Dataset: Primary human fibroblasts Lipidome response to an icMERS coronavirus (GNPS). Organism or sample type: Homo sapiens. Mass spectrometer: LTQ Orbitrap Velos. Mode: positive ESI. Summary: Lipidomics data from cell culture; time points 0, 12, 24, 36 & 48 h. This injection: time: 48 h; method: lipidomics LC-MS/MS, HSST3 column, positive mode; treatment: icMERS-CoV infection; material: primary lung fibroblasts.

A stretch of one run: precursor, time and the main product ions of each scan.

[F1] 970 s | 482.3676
m/e = 227.2108; 464.4583; 465.4017; 466.1358
norm. int. = 119; 107; 999; 36

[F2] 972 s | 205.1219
m/e = 135.0820; 145.1667; 147.1659; 149.1712; 163.1824; 178.0035; 187.1646; 188.2164
norm. int. = 999; 129; 72; 547; 758; 57; 515; 51

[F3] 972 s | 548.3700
m/e = 103.0388; 104.0421; 105.0428; 120.9660; 121.0644; 122.0678; 147.0647; 147.0805; 164.0077; 165.0905; 166.0941; 209.1171; 233.1892; 234.1930; 235.1960; 277.2155; 278.2187; 279.2218; 385.2728; 407.2543; 505.2303
norm. int. = 999; 249; 106; 48; 110; 48; 85; 41; 71; 139; 80; 45; 95; 79; 51; 102; 104; 95; 88; 102; 131

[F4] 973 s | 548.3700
m/e = 165.0432; 166.0789; 209.0636; 210.0635; 235.0702; 236.0708; 237.0761; 253.0801; 254.0818; 277.1909; 278.1879; 279.1857; 280.1306; 321.2769; 322.2397; 323.2836; 417.2024; 418.2105; 419.2232; 505.2668; 529.7534; 530.4167; 531.4102; 532.0338
norm. int. = 87; 50; 58; 54; 146; 103; 51; 44; 44; 96; 139; 108; 38; 40; 70; 51; 276; 741; 546; 80; 59; 470; 999; 32

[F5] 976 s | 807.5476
m/e = 103.0388; 184.0728; 255.2299; 563.3674; 581.3790; 591.3687; 647.4258; 665.4363; 720.4613; 731.4818; 749.4933
norm. int. = 34; 112; 52; 293; 43; 32; 999; 247; 194; 162; 108

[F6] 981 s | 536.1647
m/e = 147.0653; 149.0445; 167.0549; 221.0837; 223.0629; 225.0422; 239.0937; 281.0503; 299.0609; 326.9642; 341.0168; 344.9754; 359.0274; 415.0353
norm. int. = 32; 515; 145; 102; 97; 37; 57; 596; 999; 53; 81; 210; 163; 466

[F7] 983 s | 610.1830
m/e = 149.0445; 167.0548; 221.0836; 225.0424; 239.0942; 266.9982; 268.9776; 281.0502; 285.0087; 299.0607; 344.9753; 355.0689; 359.0277; 400.9834; 415.0350; 418.9943
norm. int. = 457; 130; 518; 72; 327; 121; 50; 290; 969; 467; 170; 999; 37; 257; 79; 172

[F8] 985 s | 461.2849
m/e = 135.1336; 209.1853; 235.1839; 255.1142; 269.1403; 283.1965; 293.1294; 321.3090; 331.2151; 335.3565; 339.2328; 347.3837; 348.3190; 349.3840; 359.2982; 373.3225; 387.2897; 388.2045; 389.3920; 397.4062; 398.2721; 400.4081; 401.3488; 403.3660; 405.1654; 415.4981; 417.3475; 419.3835; 425.3028; 426.3468; 429.4363; 432.7782; 442.4484; 443.3626; 444.3202; 450.0238
norm. int. = 35; 80; 56; 84; 38; 36; 33; 252; 36; 52; 257; 78; 905; 251; 42; 56; 174; 36; 54; 47; 36; 34; 71; 135; 482; 117; 71; 93; 71; 53; 70; 39; 72; 999; 314; 34

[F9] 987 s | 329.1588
m/e = 187.1145; 189.1932; 207.2414; 213.0944; 231.2496; 245.2606; 250.9995; 252.9743; 255.2408; 259.2133; 269.2252; 273.1062; 311.2762; 312.2763
norm. int. = 999; 32; 69; 72; 30; 37; 79; 140; 36; 37; 672; 420; 280; 45

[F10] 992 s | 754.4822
m/e = 184.1270; 371.2275; 385.3147; 453.3372; 454.1929; 467.5107; 571.6489; 654.4905; 680.5989; 694.4185; 695.6107; 696.5800; 707.5646; 718.6990; 736.6428; 737.6531
norm. int. = 259; 288; 437; 999; 31; 83; 54; 387; 44; 34; 84; 52; 161; 34; 125; 126

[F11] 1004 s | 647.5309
m/e = 140.1665; 396.2691; 460.4822; 508.4422; 526.5884; 534.4907; 535.4650; 538.7191; 547.2621; 548.0146; 576.2783; 600.5893; 629.5428; 630.5728
norm. int. = 40; 41; 35; 618; 76; 41; 999; 30; 259; 90; 80; 322; 156; 37

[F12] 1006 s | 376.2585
m/e = 99.0783; 113.0289; 257.3088; 258.2173; 264.2391; 292.3004; 293.2667; 296.0646; 297.1635; 302.1394; 309.0545; 313.2392; 316.2627; 317.1866; 318.2699; 319.1399; 320.1902; 330.2985; 332.2625; 341.2945; 344.2805; 348.2535; 358.2834; 359.2455; 360.0472
norm. int. = 33; 46; 63; 49; 56; 47; 356; 35; 43; 242; 44; 61; 48; 35; 51; 33; 71; 50; 67; 134; 107; 83; 999; 361; 38

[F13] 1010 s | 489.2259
m/e = 105.0697; 119.0489; 377.2525
norm. int. = 999; 125; 207

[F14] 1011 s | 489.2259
m/e = 105.1372; 119.0098; 140.0258; 157.0304; 185.0638; 203.0761; 207.0576; 209.1239; 229.0604; 231.1298; 233.0876; 247.0429; 263.1198; 265.1044; 281.1626; 293.0793; 327.3438; 328.3299; 335.2688; 362.3312; 365.1966; 367.2259; 368.3799; 369.1825; 377.2814; 383.1709; 401.0447; 417.3512; 429.3387; 431.3480; 433.3516; 443.2314; 471.3324; 472.3498; 474.4283
norm. int. = 231; 167; 33; 33; 45; 68; 73; 135; 247; 70; 174; 132; 37; 158; 33; 576; 50; 42; 91; 31; 33; 42; 39; 621; 999; 720; 37; 36; 31; 36; 37; 44; 383; 149; 41

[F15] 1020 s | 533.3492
m/e = 194.9855; 255.2265; 334.8255; 343.3293; 359.2250; 389.3088; 390.3753; 391.3412; 392.3750; 403.2990; 404.3735; 417.2794; 420.3332; 421.2979; 428.3763; 435.3143; 441.7047; 445.1268; 457.4227; 459.2119; 473.3452; 474.2377; 475.3903; 477.2864; 487.4953; 488.3960; 489.3647; 495.5426; 497.5806; 498.4062; 501.2946; 503.6555; 514.7024; 515.3797; 516.4197; 524.8243
norm. int. = 94; 82; 79; 114; 96; 168; 164; 101; 280; 104; 82; 160; 69; 121; 77; 363; 75; 116; 72; 82; 282; 88; 382; 263; 110; 78; 88; 69; 126; 89; 135; 85; 85; 999; 963; 221

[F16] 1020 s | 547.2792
m/e = 103.0387; 104.0422; 106.8993; 121.0644; 122.0677; 133.0854; 134.0886; 147.0648; 147.0798; 148.0833; 149.0954; 165.0903; 166.0937; 170.1044; 177.1114; 209.1160; 210.1198; 233.1881; 234.1923; 235.1167; 247.2044; 248.2080; 277.2154; 278.2176; 291.2307; 292.2343; 349.2569; 377.9637; 403.2334; 434.3656; 435.3189; 461.3822; 547.2754
norm. int. = 999; 72; 33; 328; 76; 746; 184; 88; 118; 51; 47; 406; 178; 31; 148; 138; 66; 82; 48; 41; 174; 170; 169; 80; 260; 299; 366; 33; 46; 36; 147; 676; 33

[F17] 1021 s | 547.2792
m/e = 417.2355; 435.3683; 461.4429; 529.4357; 530.4166; 531.0364
norm. int. = 64; 43; 108; 999; 823; 45

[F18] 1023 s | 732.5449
m/e = 97.1009; 111.1166; 117.0907; 131.0699; 133.0854; 177.1116; 184.0728
norm. int. = 36; 32; 143; 58; 999; 254; 625

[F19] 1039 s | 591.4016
m/e = 255.1842; 323.3097; 487.1388; 531.0984; 533.3206; 534.3899; 557.3588; 574.3580; 575.4192; 583.8988; 584.5219
norm. int. = 227; 31; 34; 34; 134; 999; 38; 157; 495; 309; 114

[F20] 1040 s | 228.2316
m/e = 71.1026; 115.1543; 133.1746; 136.0793; 137.1712; 150.1932; 166.1574; 168.1550; 170.1827; 175.2013; 182.2221; 185.2270; 186.2182; 192.1425; 193.1406; 200.0852; 210.1955; 211.1327; 211.8295
norm. int. = 46; 65; 53; 37; 36; 32; 88; 117; 224; 207; 85; 43; 169; 346; 999; 56; 715; 997; 114

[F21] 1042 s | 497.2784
m/e = 437.4233; 441.2693; 442.2181; 479.4432; 480.4351
norm. int. = 38; 999; 44; 278; 272

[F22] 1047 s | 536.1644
m/e = 133.0855; 149.0445; 167.0549; 177.1116; 221.0837; 223.0629; 225.0423; 239.0920; 281.0504; 299.0609; 326.9647; 341.0165; 344.9755; 359.0275; 415.0353
norm. int. = 82; 516; 146; 31; 103; 103; 39; 53; 609; 999; 53; 83; 209; 169; 446

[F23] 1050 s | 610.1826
m/e = 149.0445; 167.0549; 221.0838; 239.0943; 266.9977; 281.0503; 285.0088; 299.0609; 344.9760; 355.0690; 400.9837; 415.0353; 418.9938
norm. int. = 164; 40; 244; 153; 38; 120; 277; 210; 45; 999; 104; 92; 69

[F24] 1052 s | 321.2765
m/e = 109.1504; 123.1140; 137.1605; 151.1645; 163.1499; 167.0760; 177.1659; 179.1010; 181.1244; 191.1835; 195.1848; 205.2189; 207.2276; 209.1085; 219.1665; 221.2336; 223.1680; 237.1770; 245.2476; 247.2283; 251.2162; 263.2580; 265.1801; 275.3295; 277.3207; 279.2428; 285.3444; 303.1963; 304.1732
norm. int. = 49; 67; 54; 85; 33; 49; 48; 36; 67; 38; 63; 43; 37; 999; 49; 33; 48; 73; 43; 46; 58; 135; 85; 48; 31; 72; 109; 859; 52

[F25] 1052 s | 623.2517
m/e = 175.1113; 184.0730; 255.0773; 313.1193; 337.0231; 369.1813; 393.0849; 435.0958; 449.1478; 511.1266; 525.1791; 567.1895; 581.2404; 623.2510
norm. int. = 151; 53; 145; 95; 33; 123; 325; 51; 142; 46; 164; 999; 91; 437

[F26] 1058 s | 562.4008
m/e = 255.2830; 351.3672; 363.1227; 385.2603; 416.4973; 427.5046; 432.3396; 449.4175; 450.4174; 451.4231; 460.4028; 465.5145; 475.4654; 485.4229; 486.5893; 488.5609; 490.8614; 499.5899; 501.8828; 502.5047; 503.3499; 504.5048; 505.4655; 516.5217; 517.5725; 519.7744; 526.5186; 527.4779; 530.5101; 540.4293; 543.5339; 544.4744; 545.4273; 546.2920; 553.4307; 554.3365
norm. int. = 58; 37; 36; 35; 47; 57; 36; 52; 232; 45; 34; 42; 135; 71; 39; 52; 46; 45; 35; 103; 49; 74; 49; 47; 43; 34; 96; 174; 42; 37; 68; 643; 999; 44; 91; 34

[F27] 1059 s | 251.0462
m/e = 109.0797; 117.1530; 121.0993; 123.0750; 125.1229; 133.1592; 137.1146; 149.1469; 151.1577; 163.1510; 167.1105; 175.1012; 177.1577; 181.2133; 183.2210; 187.1257; 191.0725; 193.1641; 195.1360; 205.1928; 209.0432; 215.2512; 232.1699; 233.1424; 233.8492
norm. int. = 41; 37; 34; 118; 33; 31; 37; 40; 30; 48; 39; 102; 46; 37; 51; 41; 123; 51; 72; 99; 99; 126; 66; 999; 86

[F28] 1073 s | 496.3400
m/e = 184.0827; 227.2171; 255.2310; 441.2556; 478.4142; 479.3666
norm. int. = 999; 104; 34; 102; 805; 96

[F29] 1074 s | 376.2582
m/e = 111.1430; 113.0841; 157.0619; 169.1530; 181.0444; 206.2282; 209.1054; 210.1530; 250.2152; 258.2267; 260.8134; 274.2607; 275.3045; 277.2376; 289.2116; 291.2063; 292.2162; 293.1759; 302.2142; 313.2650; 316.2480; 318.3456; 320.3890; 330.3672; 331.2898; 332.2540; 334.3540; 340.3768; 341.2492; 344.3608; 348.2313; 358.2689; 359.1900; 359.8184; 367.4229
norm. int. = 65; 64; 54; 42; 33; 32; 91; 34; 32; 41; 56; 31; 38; 67; 31; 37; 95; 299; 167; 59; 54; 66; 59; 77; 96; 37; 50; 80; 151; 43; 32; 999; 297; 41; 42

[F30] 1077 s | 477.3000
m/e = 102.1275; 109.1013; 120.0569; 122.0542; 123.0805; 123.1167; 133.0849; 149.0594; 155.0097; 308.1100; 363.1677; 364.1742; 365.1769; 421.2411; 459.3382
norm. int. = 999; 35; 33; 230; 38; 33; 33; 49; 34; 63; 35; 200; 270; 41; 35

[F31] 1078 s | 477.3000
m/e = 364.2616; 365.2289; 419.3755; 420.3297; 421.3078; 459.3996; 460.3562
norm. int. = 61; 98; 59; 314; 999; 117; 46

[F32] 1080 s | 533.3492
m/e = 191.1799; 232.2289; 285.0914; 325.3928; 364.3065; 389.3862; 401.2732; 403.2613; 404.3485; 421.3515; 433.5090; 436.8658; 439.3952; 445.4292; 447.1534; 456.4611; 457.3369; 459.3302; 463.2253; 470.3391; 471.4297; 472.4250; 473.3869; 475.2907; 477.1995; 487.4272; 488.3720; 489.5497; 497.5005; 498.4052; 501.4327; 507.9053; 514.4773; 515.4945; 516.4034; 524.8771
norm. int. = 69; 41; 40; 50; 44; 56; 44; 114; 88; 200; 71; 102; 39; 101; 59; 61; 192; 63; 48; 56; 58; 64; 120; 281; 528; 75; 45; 93; 438; 54; 113; 58; 144; 999; 393; 77

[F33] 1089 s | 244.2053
m/e = 167.1587; 209.1451; 226.1840; 227.1267
norm. int. = 67; 176; 999; 589

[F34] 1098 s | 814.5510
m/e = 255.2123; 629.6285; 703.3828; 797.5579
norm. int. = 317; 155; 116; 999

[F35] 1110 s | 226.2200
m/e = 110.1506; 122.1546; 124.0942; 137.1749; 141.1099; 150.1687; 153.1367; 155.1525; 156.1587; 166.1451; 167.2168; 170.1188; 173.1796; 191.1255; 191.9822; 198.2456; 208.2076; 209.1741
norm. int. = 47; 88; 43; 39; 203; 219; 39; 133; 37; 561; 950; 69; 45; 33; 41; 53; 999; 388

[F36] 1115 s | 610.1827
m/e = 149.0446; 167.0552; 221.0840; 239.0946; 266.9984; 281.0507; 285.0091; 299.0612; 344.9760; 355.0695; 400.9842; 415.0356; 418.9944
norm. int. = 188; 58; 283; 177; 45; 147; 342; 236; 61; 999; 126; 97; 74

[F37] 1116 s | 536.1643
m/e = 147.0653; 149.0446; 167.0551; 221.0839; 223.0630; 225.0422; 239.0945; 281.0505; 299.0610; 326.9651; 341.0167; 344.9756; 359.0276; 415.0355
norm. int. = 34; 506; 150; 108; 93; 34; 63; 630; 999; 55; 87; 222; 164; 469

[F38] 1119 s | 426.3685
m/e = 173.1252; 300.3148; 326.6909; 328.3429; 338.3159; 352.3643; 366.2823; 368.3808; 380.4382; 381.4102; 390.3124; 391.4611; 394.2879; 408.3121; 409.3223; 417.8382
norm. int. = 59; 39; 125; 43; 42; 30; 89; 149; 41; 61; 49; 54; 79; 496; 999; 88

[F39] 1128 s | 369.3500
m/e = 123.0535; 149.0120; 167.0879; 183.0771; 197.1092; 209.1192; 212.1789; 213.1939; 228.2333; 239.2235; 247.1957; 257.1700; 267.1687; 269.2720; 281.2209; 287.1933; 291.2363; 295.3024; 297.2199; 309.2081; 310.1516; 311.2799; 312.0870; 313.2159; 323.3703; 324.3363; 325.3373; 327.1341; 327.9946; 333.3112; 334.4025; 337.2507; 339.2778; 351.2731; 352.2406; 354.3986
norm. int. = 47; 66; 40; 75; 112; 48; 45; 93; 36; 55; 78; 43; 54; 51; 135; 39; 89; 99; 42; 710; 66; 78; 37; 141; 70; 45; 39; 561; 84; 208; 62; 75; 44; 999; 265; 76

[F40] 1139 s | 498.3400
m/e = 104.1068; 105.1100; 184.0728; 185.0765; 186.0772; 442.2188; 480.3338
norm. int. = 510; 175; 999; 421; 326; 55; 147
